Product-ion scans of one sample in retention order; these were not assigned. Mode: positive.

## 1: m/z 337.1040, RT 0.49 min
160.0744; 0.09
160.9757; 0.10
205.0788; 0.11
206.0875; 0.10
219.0838; 0.07
243.0690; 0.07
263.0696; 0.10
263.9759; 0.14
266.0122; 0.05
291.0623; 0.13
292.0685; 0.05
308.0233; 0.07
310.0938; 0.12
323.0150; 0.07
323.9713; 0.07
325.8672; 0.10
326.8547; 0.10
337.1014; 1.00

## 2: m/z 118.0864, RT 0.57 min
76.0263; 0.11
118.0862; 1.00

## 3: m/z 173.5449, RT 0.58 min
104.0080; 0.05
110.0144; 0.10
113.9626; 0.05
119.0187; 0.05
122.0194; 0.06
128.0240; 0.07
133.0348; 0.10
143.0050; 0.08
148.0416; 0.07
150.0194; 0.15
153.0271; 0.07
158.9981; 0.08
161.0099; 0.06
162.0313; 0.07
162.1815; 0.08
170.9962; 0.07
171.0414; 1.00
171.0783; 0.09

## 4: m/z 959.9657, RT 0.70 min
193.9852; 0.12
338.0964; 0.06
419.9090; 0.07
421.1266; 0.07
438.5105; 0.06
453.9607; 0.07
466.7471; 0.07
475.9435; 0.07
545.9470; 0.05
606.8791; 0.05
693.0813; 0.06
741.3036; 0.05
768.4167; 0.05
836.7939; 0.07
921.9415; 0.06
922.0193; 0.47
958.0052; 0.16
959.9698; 1.00

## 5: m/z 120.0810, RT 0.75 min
120.0104; 0.25
120.0814; 1.00

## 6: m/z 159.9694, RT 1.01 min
84.9547; 0.06
85.0273; 0.12
97.9681; 0.19
107.9414; 0.06
107.9987; 0.08
113.9643; 0.37
120.9709; 0.06
131.0049; 0.13
131.9764; 0.25
136.0063; 0.09
136.9363; 0.06
141.9561; 0.16
142.1210; 0.05
142.9568; 0.06
143.9941; 0.06
149.9871; 0.06
159.9686; 1.00

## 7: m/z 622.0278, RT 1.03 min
241.9399; 0.04
247.9380; 0.07
250.9207; 0.04
267.9406; 0.05
285.9560; 0.04
304.0685; 0.03
318.9730; 0.03
331.9588; 0.11
363.1909; 0.04
414.9056; 0.03
424.8769; 0.05
455.9865; 0.14
497.7733; 0.04
523.8703; 0.05
528.7701; 0.04
539.9301; 0.05
559.0306; 0.04
622.0305; 1.00

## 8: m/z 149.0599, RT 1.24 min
92.0605; 0.17
124.0346; 0.12
130.0956; 0.10
132.0073; 0.10
133.0080; 0.08
146.0281; 0.12
149.0582; 1.00

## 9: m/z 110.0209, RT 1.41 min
77.9978; 0.09
86.9697; 0.05
87.0049; 1.00
87.1084; 0.05
88.0067; 0.10
96.0105; 0.46
97.0135; 0.07
98.0139; 0.10
99.0130; 0.18
108.0198; 0.15
110.0200; 0.05

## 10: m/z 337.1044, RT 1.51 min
119.0505; 0.07
146.9960; 0.02
147.0441; 1.00
147.9679; 0.03
148.0471; 0.10
159.1407; 0.03
162.0441; 0.02
167.0338; 0.03
177.1542; 0.04
215.0216; 0.02
220.9684; 0.03
242.0562; 0.03
250.1048; 0.03
263.0737; 0.05
271.1118; 0.02
293.1048; 0.03
304.1660; 0.03
337.1048; 0.53

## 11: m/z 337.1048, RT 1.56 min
147.0407; 0.12
171.1389; 0.02
173.0278; 0.04
201.0714; 0.05
216.0650; 0.04
223.9802; 0.03
286.8795; 0.03
307.8979; 0.03
312.0180; 0.03
335.0715; 0.04
335.1003; 0.07
337.1043; 1.00

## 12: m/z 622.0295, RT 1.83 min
121.0654; 0.04
169.1238; 0.03
187.9517; 0.04
251.0197; 0.03
328.2641; 0.03
342.1184; 0.03
353.2921; 0.03
449.0850; 0.03
460.8155; 0.03
477.9962; 0.03
507.0786; 0.03
540.0082; 0.10
547.5561; 0.04
555.4627; 0.05
558.0054; 0.04
588.8329; 0.04
607.4250; 0.03
622.0303; 1.00

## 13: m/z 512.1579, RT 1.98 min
131.0519; 0.02
175.0410; 0.11
187.0404; 0.04
187.0750; 0.02
201.0520; 0.02
229.0862; 1.00
230.0907; 0.17
391.1024; 0.03
391.1422; 0.31
392.1427; 0.04

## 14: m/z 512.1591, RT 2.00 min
173.0637; 0.03
175.0402; 0.05
187.0387; 0.05
229.0864; 1.00
230.0918; 0.08
241.8513; 0.03
243.0961; 0.03
269.1029; 0.03
285.0240; 0.02
384.1064; 0.02
391.0867; 0.03
391.1385; 0.30
392.1389; 0.07
395.9813; 0.03
473.9613; 0.02
509.1218; 0.03
509.9582; 0.02
512.1633; 0.10

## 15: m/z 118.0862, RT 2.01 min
115.5062; 0.15
118.0860; 1.00

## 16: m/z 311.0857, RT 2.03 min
112.9921; 0.09
143.0050; 0.05
144.9812; 0.04
146.9950; 0.09
149.0106; 0.05
178.0267; 0.08
193.0509; 1.00
194.0509; 0.09
203.0211; 0.05
219.0145; 0.07
237.0270; 0.05
245.0498; 0.05
246.0747; 0.04
270.0586; 0.05
273.0256; 0.04
288.0682; 0.35
289.0575; 0.05
305.0513; 0.04

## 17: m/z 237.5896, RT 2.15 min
91.0558; 0.06
127.0328; 0.26
143.0276; 0.05
147.0438; 0.05
159.1154; 0.07
175.0413; 0.11
184.9536; 0.06
185.0961; 0.06
186.1045; 0.32
187.0363; 0.07
188.0893; 0.06
201.9177; 0.05
203.0710; 1.00
204.0739; 0.18
209.1523; 0.06
215.9922; 0.05
230.0954; 0.51
231.1021; 0.09

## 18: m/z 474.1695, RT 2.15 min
126.0241; 0.16
127.0123; 0.11
127.0313; 0.19
157.0695; 0.07
161.0603; 0.07
178.0393; 0.07
185.0993; 1.00
186.1036; 0.09
203.0752; 0.18
223.0662; 0.11
233.0674; 0.07
369.3071; 0.09
403.0504; 0.07
430.1812; 0.75
431.1848; 0.27
459.4767; 0.08
472.1593; 0.11
474.1672; 0.73

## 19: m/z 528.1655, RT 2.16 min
85.0281; 0.06
109.0264; 0.05
162.0535; 0.05
170.1675; 0.05
175.0431; 0.06
203.0723; 0.17
207.0538; 0.22
222.0763; 1.00
223.0811; 0.10
245.0852; 0.20
246.0864; 0.11
323.0334; 0.05
339.0511; 0.10
346.4135; 0.09
394.0759; 0.05
407.1247; 0.07
465.2654; 0.05
528.1625; 0.58

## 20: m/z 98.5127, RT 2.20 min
87.0046; 0.51
87.5066; 0.11
88.7220; 0.06
96.0077; 0.18
97.0094; 0.10
98.5127; 1.00

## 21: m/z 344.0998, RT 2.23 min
125.0527; 0.12
134.0617; 1.00
163.0764; 0.13
180.1068; 0.09
229.0884; 0.21
229.1620; 0.15
243.1769; 0.13
248.0459; 0.10
263.1038; 0.16
263.1283; 0.11
265.0338; 0.10
267.0497; 0.12
297.0133; 0.16
299.0406; 0.09
319.0439; 0.15
320.9883; 0.15
321.1091; 0.13
344.1039; 0.21

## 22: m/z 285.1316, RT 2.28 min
136.1197; 0.09
159.8501; 0.06
160.8635; 0.08
167.0394; 0.10
173.0485; 0.07
174.0458; 0.09
184.0657; 0.07
187.0636; 0.12
192.1507; 0.06
200.0458; 0.07
212.0693; 0.07
216.0648; 0.09
240.0746; 0.07
243.0508; 0.19
268.0899; 0.06
274.7912; 0.09
275.2059; 0.07
285.1307; 1.00

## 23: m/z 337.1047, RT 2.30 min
123.9136; 0.05
130.0629; 0.04
132.0243; 0.06
133.0644; 0.05
175.0320; 0.03
186.0607; 0.04
190.8710; 0.03
204.0735; 0.04
219.0181; 0.06
219.1581; 0.06
245.0844; 0.04
287.9994; 0.04
298.3154; 0.05
307.0749; 0.13
310.1649; 0.04
316.0880; 0.06
316.1368; 0.05
337.1045; 1.00

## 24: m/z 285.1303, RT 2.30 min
109.1038; 0.31
122.1050; 0.21
154.9450; 0.23
182.0564; 0.32
187.0666; 0.38
201.0405; 0.21
206.0816; 0.24
228.0677; 0.32
230.0794; 0.23
231.0536; 0.22
243.0575; 0.66
249.2151; 0.26
259.9079; 0.20
262.0662; 0.19
265.0557; 0.19
266.2469; 0.21
271.0504; 0.49
285.1286; 1.00

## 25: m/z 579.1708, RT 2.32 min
80.9471; 0.06
129.1003; 0.06
177.0561; 0.08
187.0768; 0.07
207.0040; 0.06
226.9881; 0.06
240.0966; 0.06
245.1167; 0.06
283.0230; 0.06
310.0749; 0.05
337.1037; 0.17
369.1147; 0.06
402.1329; 0.06
419.0983; 0.06
482.4483; 0.06
533.1717; 0.07
563.1901; 0.06
579.1716; 1.00

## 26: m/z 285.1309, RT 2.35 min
123.0732; 0.08
134.9769; 0.07
154.8727; 0.07
160.0773; 0.06
181.0504; 0.09
197.0643; 0.09
203.0688; 0.08
220.0487; 0.09
221.0542; 0.07
223.0272; 0.06
228.1022; 0.06
235.0239; 0.08
241.9956; 0.07
260.1379; 0.09
262.9285; 0.10
264.2345; 0.07
277.0370; 0.07
285.1306; 1.00

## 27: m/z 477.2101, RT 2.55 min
85.0289; 0.07
128.0406; 0.08
133.0488; 0.20
134.0521; 0.07
145.0467; 0.11
149.0602; 0.07
163.0612; 0.12
165.1021; 0.42
175.1091; 0.08
182.1010; 0.08
183.1128; 1.00
191.0618; 0.07
208.0744; 0.07
240.9699; 0.08
274.1169; 0.14
345.1658; 0.28
346.1717; 0.12
477.2054; 0.38

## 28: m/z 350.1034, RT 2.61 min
115.0204; 0.04
163.0400; 0.06
175.0388; 0.12
176.0410; 0.06
180.0568; 0.04
186.1024; 0.05
187.0393; 0.07
190.0735; 0.07
220.0884; 0.06
220.9755; 0.05
223.0312; 0.06
229.0858; 1.00
229.1278; 0.07
230.0963; 0.31
261.0512; 0.04
285.1123; 0.04
307.0626; 0.05
319.3687; 0.06

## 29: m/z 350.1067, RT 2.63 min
119.0849; 0.11
175.0420; 0.15
187.0436; 0.34
201.0477; 0.15
202.1317; 0.13
227.0699; 0.12
229.0863; 1.00
230.0878; 0.15
265.0964; 0.11
296.0943; 0.15
300.9222; 0.11
307.0643; 0.14
328.0958; 0.16
330.2574; 0.11
333.2976; 0.12
340.1306; 0.12
348.1425; 0.12
348.2650; 0.17

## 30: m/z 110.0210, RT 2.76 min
87.0054; 1.00
88.0046; 0.14
89.1156; 0.18
96.0095; 0.95
99.0116; 0.12
99.9392; 0.08
105.1225; 0.10
108.0298; 0.05
110.0188; 0.10

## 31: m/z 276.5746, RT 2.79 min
91.0512; 0.13
119.0503; 0.12
124.9947; 0.17
143.0016; 0.18
147.0421; 0.34
175.0395; 0.83
179.0213; 0.15
185.0143; 0.24
203.0268; 0.23
207.0707; 0.50
207.0977; 0.14
222.0513; 0.53
223.0474; 0.13
231.0560; 0.16
245.1064; 0.14
256.0606; 1.00
263.0460; 0.34
265.0680; 0.31

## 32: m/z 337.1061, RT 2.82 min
83.0204; 0.04
115.9917; 0.05
133.0699; 0.03
175.0385; 0.10
194.9785; 0.03
212.9909; 0.04
218.0945; 0.04
231.0995; 0.10
232.1019; 0.03
243.0192; 0.04
253.0041; 0.04
291.0594; 0.04
298.0067; 0.04
299.0484; 0.03
301.0033; 0.04
318.9894; 0.04
330.9145; 0.04
337.1042; 1.00

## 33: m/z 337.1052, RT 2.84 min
99.0456; 0.03
145.1010; 0.03
171.9750; 0.03
175.0391; 0.13
176.0484; 0.06
176.9900; 0.06
179.0726; 0.04
200.9857; 0.05
231.1040; 0.12
232.1071; 0.06
244.0138; 0.03
246.1812; 0.03
253.0002; 0.03
277.0034; 0.06
284.0637; 0.05
297.0838; 0.03
298.0851; 0.06
337.1050; 1.00

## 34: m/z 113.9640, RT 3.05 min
108.9584; 0.05
113.9639; 1.00

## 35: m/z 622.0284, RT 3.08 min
143.9846; 0.05
227.0784; 0.06
245.9398; 0.06
247.9207; 0.06
248.9243; 0.07
249.0126; 0.05
270.9185; 0.06
287.9479; 0.05
289.9358; 0.06
338.1107; 0.06
395.9712; 0.12
433.9800; 0.05
453.1390; 0.05
455.9852; 0.05
540.0145; 0.07
550.9611; 0.05
570.6315; 0.06
622.0294; 1.00

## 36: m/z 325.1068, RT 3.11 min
119.0480; 0.08
121.0622; 0.10
153.0761; 0.04
162.0712; 0.10
216.9393; 0.07
219.1722; 0.09
247.0987; 0.08
253.0893; 0.05
270.9968; 0.06
279.1216; 0.04
281.9619; 0.08
290.0697; 0.09
305.1140; 0.06
307.1007; 0.07
308.1650; 0.11
309.0043; 0.12
313.1656; 0.07
325.1060; 1.00

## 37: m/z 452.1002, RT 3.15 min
152.0627; 0.05
175.0401; 0.17
176.0457; 0.09
181.0641; 0.05
187.0370; 0.05
203.0685; 1.00
204.0740; 0.10
205.0788; 0.09
213.0912; 0.05
245.0805; 0.32
257.1469; 0.06
273.0695; 0.07
314.1372; 0.06
369.1769; 0.06
394.1851; 0.05
403.1473; 0.05
431.1455; 0.05
434.1330; 0.06

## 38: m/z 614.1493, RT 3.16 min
130.0501; 0.19
175.0403; 0.13
177.0322; 0.49
185.0377; 0.15
189.0541; 0.29
214.0464; 0.09
231.0466; 0.21
233.0560; 0.10
247.0418; 0.11
249.0377; 0.39
273.0596; 1.00
274.0632; 0.19
289.0555; 0.20
290.0549; 0.12
305.0312; 0.11
307.0864; 0.11
580.1330; 0.19
614.1472; 0.74

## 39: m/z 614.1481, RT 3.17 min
130.0524; 0.15
177.0334; 0.22
183.0835; 0.12
189.0533; 0.14
201.0546; 0.14
231.0435; 0.21
243.1023; 0.10
249.0371; 0.53
273.0584; 1.00
274.0635; 0.18
275.0715; 0.11
289.0513; 0.25
290.0558; 0.19
451.1015; 0.11
485.1064; 0.16
580.1437; 0.25
596.1263; 0.14
614.1498; 0.59

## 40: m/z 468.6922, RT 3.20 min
130.0631; 0.09
152.0687; 0.13
205.0861; 0.10
220.8951; 0.12
233.0117; 0.08
241.0888; 0.22
256.1013; 0.11
275.1172; 0.11
304.0810; 0.17
305.0869; 0.10
335.0745; 0.08
342.1061; 0.10
380.1668; 0.09
426.6980; 0.13
427.1158; 0.08
454.1440; 0.08
455.1909; 0.17
468.6901; 1.00

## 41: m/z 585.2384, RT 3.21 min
145.1005; 0.17
165.1301; 0.16
264.1468; 0.16
363.2369; 0.24
381.2426; 0.29
391.2333; 0.27
399.2518; 0.26
409.2376; 0.20
410.2515; 0.19
427.2448; 0.15
445.2596; 1.00
446.2540; 0.17
463.2774; 0.24
487.2834; 0.23
505.2810; 0.55
525.2169; 0.19
543.2256; 0.29
544.2334; 0.16

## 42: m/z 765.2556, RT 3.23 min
166.9361; 0.09
201.1255; 0.09
309.2251; 0.10
399.3199; 0.10
439.2251; 0.14
455.2190; 0.10
457.2414; 0.10
475.1482; 0.09
483.2058; 0.13
501.2035; 0.13
537.1770; 0.16
581.1829; 0.14
624.2131; 0.11
701.2155; 1.00
702.2213; 0.36
703.2109; 0.10
720.2244; 0.23
724.2357; 0.14

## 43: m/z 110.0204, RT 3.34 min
77.9993; 0.15
87.0045; 0.71
88.0056; 0.18
89.9410; 0.11
96.0099; 1.00
99.0133; 0.19
106.0126; 0.24

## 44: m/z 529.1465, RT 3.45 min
159.1187; 0.02
219.1787; 0.02
268.1160; 0.03
274.0621; 0.02
281.0123; 0.02
286.1167; 0.03
287.1157; 0.02
289.0523; 0.02
320.0326; 0.02
323.0555; 0.02
342.0978; 0.02
405.4767; 0.02
511.1400; 0.10
512.1334; 0.03
526.1270; 0.04
526.6415; 0.03
527.1426; 0.05
529.1481; 1.00

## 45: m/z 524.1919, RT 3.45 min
123.0823; 0.06
163.0377; 0.07
175.0403; 0.36
176.0439; 0.09
187.0396; 0.05
189.0509; 0.04
208.0584; 0.04
241.0897; 0.05
243.1025; 0.35
260.1132; 0.04
267.1014; 0.48
268.1038; 0.06
285.0733; 0.08
285.1129; 1.00
286.1156; 0.18
287.1189; 0.04
453.1290; 0.07
511.1304; 0.05

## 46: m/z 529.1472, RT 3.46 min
111.0775; 0.06
121.0306; 0.05
157.0667; 0.07
176.0754; 0.06
200.9475; 0.05
208.0653; 0.07
285.1158; 0.06
299.0830; 0.07
408.1352; 0.09
413.0760; 0.14
414.0997; 0.06
442.4743; 0.08
454.4108; 0.05
480.1255; 0.06
511.1330; 0.10
513.1466; 0.06
526.2185; 0.07
529.1509; 1.00

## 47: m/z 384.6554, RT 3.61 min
161.0493; 0.07
169.1335; 0.06
187.0482; 0.05
229.0296; 0.11
233.0187; 0.05
275.0152; 0.06
299.1160; 0.09
320.1323; 0.08
322.1261; 0.05
340.1455; 0.05
345.2546; 0.05
360.1380; 0.06
361.6575; 0.05
363.1423; 0.12
363.6765; 0.06
368.1357; 0.06
369.1436; 0.05
384.6550; 1.00

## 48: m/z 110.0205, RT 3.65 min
87.0042; 0.68
87.1096; 0.14
90.0070; 0.23
90.9042; 0.11
90.9475; 0.12
95.9752; 0.14
96.0099; 1.00
96.1091; 0.15
99.0139; 0.34
99.0436; 0.07
104.9923; 0.15
105.0164; 0.11
106.0112; 0.15

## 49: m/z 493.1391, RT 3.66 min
148.0454; 0.05
176.0378; 0.04
205.0508; 0.07
212.0181; 0.04
239.0328; 0.06
244.0810; 0.07
245.0815; 1.00
246.0873; 0.16
261.1089; 0.05
349.9226; 0.04
403.1202; 0.19
404.0978; 0.05
407.1272; 0.07
416.9365; 0.06
423.1306; 0.05
455.1415; 0.05
465.4557; 0.06
493.1442; 0.31

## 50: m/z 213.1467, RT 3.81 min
117.0703; 0.07
125.9867; 0.16
133.0760; 0.06
135.0084; 0.06
149.9412; 0.04
162.0036; 0.05
188.9712; 0.06
192.0349; 0.08
195.0762; 0.07
195.1211; 0.21
213.1473; 1.00

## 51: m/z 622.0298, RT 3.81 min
135.0807; 0.06
246.9176; 0.06
253.1729; 0.06
269.9340; 0.06
285.9554; 0.07
325.1895; 0.06
329.9601; 0.10
337.1841; 0.06
340.1182; 0.13
393.9577; 0.06
403.1778; 0.06
405.2034; 0.07
539.9946; 0.12
547.2515; 0.14
558.0124; 0.09
587.3090; 0.11
619.1603; 0.08
622.0269; 1.00

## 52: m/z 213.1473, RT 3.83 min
125.9473; 0.10
130.9319; 0.09
133.9593; 0.10
143.9928; 0.09
145.0023; 0.09
162.0119; 0.15
167.0079; 0.08
181.9834; 0.12
192.9762; 0.05
195.1187; 0.07
213.1463; 1.00

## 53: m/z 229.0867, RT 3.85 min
117.0690; 0.06
157.0940; 0.07
159.0465; 0.14
175.0412; 0.32
176.0525; 0.06
184.0479; 0.05
185.0600; 0.05
186.9627; 0.07
187.0386; 0.19
190.0546; 0.05
193.1278; 0.05
201.0623; 0.07
202.0973; 0.08
204.9674; 0.05
206.0876; 0.06
213.0602; 0.06
213.1469; 0.08
229.0843; 1.00

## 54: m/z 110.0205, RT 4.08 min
87.0047; 1.00
87.9663; 0.06
90.9017; 0.06
90.9459; 0.13
96.0066; 0.12
97.0130; 0.09
98.0131; 0.21
98.9694; 0.08
99.0039; 0.12
106.0114; 0.19

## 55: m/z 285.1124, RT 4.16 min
84.9632; 0.04
95.0871; 0.04
128.0518; 0.03
175.0424; 0.09
180.9266; 0.04
184.0382; 0.13
199.0612; 0.04
202.0513; 0.05
209.0514; 0.04
216.0663; 0.09
227.0579; 0.04
230.0451; 0.09
232.0593; 0.04
243.1064; 0.06
256.2906; 0.03
262.1048; 0.03
273.0633; 1.00
283.2816; 0.03

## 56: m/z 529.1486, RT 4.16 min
163.0031; 0.06
164.9726; 0.09
174.0300; 0.07
229.1277; 0.06
250.9462; 0.11
251.0640; 0.14
255.0791; 0.06
274.0472; 0.08
307.1048; 0.07
311.0963; 0.08
325.0877; 0.09
434.8782; 0.07
484.8657; 0.07
511.1357; 0.14
511.2337; 0.11
523.0900; 0.09
527.1105; 0.13
529.1439; 1.00

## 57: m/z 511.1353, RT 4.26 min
187.0755; 0.07
203.0379; 0.06
227.0229; 0.11
227.1012; 0.09
251.0664; 0.12
261.1092; 0.06
267.1017; 0.10
281.0420; 0.08
291.0832; 0.07
293.1544; 0.08
320.3253; 0.08
397.0807; 0.07
436.1267; 0.07
455.1537; 0.08
491.0536; 0.06
493.1333; 0.08
507.7043; 0.08
511.1346; 1.00

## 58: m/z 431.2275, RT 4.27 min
86.0977; 0.07
101.0615; 0.21
111.0444; 0.33
141.0871; 0.12
169.0719; 0.08
174.9275; 0.07
187.0970; 0.21
200.1110; 0.07
207.0646; 0.08
220.9924; 0.07
245.1409; 0.12
246.9821; 0.07
291.9679; 0.09
373.1807; 0.18
389.0327; 0.12
394.1729; 0.08
412.2268; 0.08
431.2277; 1.00

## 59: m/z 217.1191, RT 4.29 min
116.0065; 0.11
118.0644; 0.06
152.0327; 0.12
170.0385; 0.08
182.0534; 0.10
198.0527; 0.09
204.0492; 0.16
205.0682; 0.10
208.9967; 0.08
217.1171; 1.00

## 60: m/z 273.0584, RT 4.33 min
167.1445; 0.10
185.0433; 0.09
188.0438; 0.10
188.0735; 0.83
189.0757; 0.10
190.0972; 0.10
196.9577; 0.11
203.0941; 0.37
214.0405; 0.11
227.1565; 0.09
230.0436; 0.11
233.9685; 0.10
242.0469; 0.13
251.9681; 0.09
257.0696; 0.32
258.0374; 0.26
264.0641; 0.17
273.0582; 1.00

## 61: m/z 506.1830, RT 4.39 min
123.0812; 0.05
159.0460; 0.05
175.0391; 0.43
185.0608; 0.09
199.0396; 0.05
201.0583; 0.06
224.0929; 0.06
241.0512; 0.05
241.0886; 0.18
243.1030; 0.17
267.1006; 0.33
268.1077; 0.16
281.1192; 0.06
285.1126; 1.00
286.1185; 0.20
287.1222; 0.05
485.1508; 0.05
487.1374; 0.07

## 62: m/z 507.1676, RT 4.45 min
173.0604; 0.05
175.0392; 0.42
176.0424; 0.08
201.0592; 0.06
213.0566; 0.10
241.0876; 0.20
243.1021; 0.20
244.1049; 0.06
251.0676; 0.06
267.1036; 0.37
268.1082; 0.06
285.1138; 1.00
286.1149; 0.08
361.0692; 0.09
453.1407; 0.06
471.1408; 0.14
489.1510; 0.22
490.1540; 0.06

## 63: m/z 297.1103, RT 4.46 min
107.0872; 0.04
132.0485; 0.02
135.9922; 0.03
145.0054; 0.03
161.1324; 0.04
175.0423; 0.04
204.0393; 0.04
213.0888; 0.03
220.0422; 0.04
225.0903; 0.03
241.0777; 0.03
247.9158; 0.02
253.0754; 0.04
253.0972; 0.03
277.0406; 0.03
277.2213; 0.04
290.8871; 0.04
297.1099; 1.00

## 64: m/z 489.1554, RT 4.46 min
111.0853; 0.17
175.0406; 1.00
189.0145; 0.16
190.0234; 0.17
201.0549; 0.12
226.9660; 0.13
243.0988; 0.25
255.1021; 0.12
265.0905; 0.19
267.1010; 0.44
282.1227; 0.15
283.0962; 0.16
285.1185; 0.46
286.1093; 0.16
362.0777; 0.19
455.1598; 0.15
471.1494; 0.16
489.1506; 0.36

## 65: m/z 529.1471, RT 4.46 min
126.9482; 0.07
175.0403; 0.16
227.0303; 0.09
251.0674; 0.08
270.0490; 0.16
298.1042; 0.11
307.0924; 0.20
308.0961; 0.11
360.8647; 0.07
369.0276; 0.08
369.1326; 0.07
408.0754; 0.09
474.0441; 0.07
491.1517; 0.09
496.0911; 0.07
511.1378; 0.45
512.1562; 0.13
529.1498; 1.00

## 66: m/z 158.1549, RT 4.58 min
102.0914; 0.16
105.0602; 0.04
106.9926; 0.06
114.9734; 0.03
125.0022; 0.03
128.0633; 0.03
128.9540; 0.02
141.0656; 0.03
146.0829; 0.04
158.1525; 1.00

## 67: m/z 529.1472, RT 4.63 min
175.0378; 0.03
201.0558; 0.03
227.0360; 0.06
242.0919; 0.03
243.1051; 0.05
244.1134; 0.04
251.0714; 0.06
268.0605; 0.03
269.1038; 0.04
285.1173; 0.06
286.1148; 0.04
307.0953; 0.19
308.0982; 0.07
479.1337; 0.04
511.1404; 0.25
512.1393; 0.08
527.1209; 0.16
529.1490; 1.00

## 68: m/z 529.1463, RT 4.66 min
177.9961; 0.13
198.0329; 0.12
213.0549; 0.17
231.0759; 0.19
251.0695; 0.21
283.0587; 0.13
286.1530; 0.13
291.0509; 0.17
307.0919; 0.24
331.1265; 0.13
382.0329; 0.12
403.0518; 0.14
424.8573; 0.15
448.7006; 0.14
458.1458; 0.12
511.1345; 0.52
527.1132; 0.60
529.1467; 1.00

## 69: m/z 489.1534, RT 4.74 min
111.0817; 0.27
163.0389; 0.08
175.0406; 0.57
187.0396; 0.47
191.0300; 0.10
201.0575; 0.14
213.0541; 0.10
215.0713; 0.07
229.0868; 0.16
241.0843; 0.20
243.1019; 0.39
244.1015; 0.12
267.1021; 0.48
268.1072; 0.10
285.1114; 1.00
286.1166; 0.26
413.1038; 0.07
453.1245; 0.09

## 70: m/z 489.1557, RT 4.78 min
123.0823; 0.07
163.0418; 0.05
175.0401; 0.47
176.0400; 0.06
187.0418; 0.24
188.0433; 0.07
189.0553; 0.10
201.0546; 0.10
213.0578; 0.07
241.0869; 0.11
243.1026; 0.36
244.1065; 0.07
267.1037; 0.61
268.1048; 0.13
285.1130; 1.00
286.1160; 0.21
455.1459; 0.06
489.1569; 0.11

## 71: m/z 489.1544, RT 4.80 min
123.0809; 0.10
147.0438; 0.08
175.0403; 0.43
176.0406; 0.05
187.0389; 0.29
189.0538; 0.12
191.0297; 0.06
201.0547; 0.10
215.0731; 0.05
241.0871; 0.12
243.1015; 0.44
267.1031; 0.40
268.1097; 0.09
285.1115; 1.00
286.1152; 0.17
453.1347; 0.12
454.1354; 0.07
489.1584; 0.08

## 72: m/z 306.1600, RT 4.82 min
95.0864; 0.18
134.0614; 1.00
147.0685; 0.15
148.0754; 0.15
171.0909; 0.13
199.9946; 0.14
222.9476; 0.16
247.1172; 0.22
253.2581; 0.27
265.0625; 0.14
266.1120; 0.32
267.1306; 0.13
269.0916; 0.16
273.0587; 0.13
275.1111; 0.22
294.0818; 0.16
295.0338; 0.14
304.0973; 0.22

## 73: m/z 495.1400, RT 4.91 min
119.0862; 0.07
144.9535; 0.05
177.0593; 0.06
194.2141; 0.07
201.0543; 0.07
212.0450; 0.06
227.0770; 0.09
272.0573; 0.05
291.0946; 0.05
307.0566; 0.05
320.3019; 0.05
327.9311; 0.05
371.0539; 0.10
448.9523; 0.06
455.3084; 0.06
478.0908; 0.07
493.1279; 0.13
495.1413; 1.00

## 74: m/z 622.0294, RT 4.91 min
175.0395; 0.07
200.9634; 0.08
229.0757; 0.07
244.9253; 0.05
248.9109; 0.05
270.0023; 0.05
273.0251; 0.05
287.0679; 0.05
309.9605; 0.05
316.9375; 0.05
331.9475; 0.12
350.9731; 0.06
414.0720; 0.05
415.9735; 0.06
538.6442; 0.05
540.0073; 0.15
578.9109; 0.06
622.0289; 1.00

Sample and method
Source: Citrus sinensis
MS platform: maXis 4G
Preparation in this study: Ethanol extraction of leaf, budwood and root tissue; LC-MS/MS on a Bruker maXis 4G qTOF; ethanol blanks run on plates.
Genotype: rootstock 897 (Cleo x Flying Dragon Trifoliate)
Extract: ethanol
Disease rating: 2
Material: Roots
Health: Survivor
Setting: orchard grove
Strain: Ruby Red scion
Study: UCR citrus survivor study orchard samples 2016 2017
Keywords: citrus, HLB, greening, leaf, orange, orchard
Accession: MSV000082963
